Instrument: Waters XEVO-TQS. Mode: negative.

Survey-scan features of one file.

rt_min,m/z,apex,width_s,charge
6.54,266.641,9.0e5,18,-
6.54,265.297,9.0e5,26,-
6.59,120.738,1.7e6,50,-
6.59,197.052,1.6e6,24,-
6.59,256.462,1.4e6,37,-
6.59,450.878,1.3e6,45,-
6.59,201.150,1.2e6,40,-
6.59,255.694,9.0e5,18,-
6.59,200.573,8.5e5,24,-
6.59,60.043,7.0e5,11,-
6.63,187.129,1.5e6,16,-
6.63,76.817,1.3e6,37,-
6.63,125.668,1.3e6,18,-
6.63,88.982,1.1e6,24,-
6.63,118.625,8.5e5,24,-
6.68,137.192,1.7e6,37,-
6.68,450.942,1.6e6,24,-
6.68,137.832,1.1e6,21,-
6.68,216.450,7.9e5,16,-
6.72,268.818,9.9e5,16,-
6.72,266.897,9.1e5,32,-
6.72,292.697,8.0e5,16,-
6.72,152.109,7.2e5,24,-
6.76,154.670,1.7e6,18,-
6.76,136.168,1.6e6,34,-
6.76,154.606,1.1e6,24,-
6.76,76.881,7.2e5,16,-
6.81,126.052,1.4e6,16,-
6.81,196.668,1.3e6,37,-
6.81,154.734,1.1e6,18,-
6.81,233.031,9.9e5,18,-
6.85,187.193,1.2e6,29,-
6.85,232.583,1.1e6,29,-
6.85,200.637,8.4e5,40,-
6.85,158.832,7.5e5,18,-
6.85,340.837,6.9e5,24,-
6.90,136.552,1.4e6,26,-
6.90,450.750,1.3e6,69,-
6.90,208.960,1.0e6,18,-
6.90,366.955,8.0e5,21,-
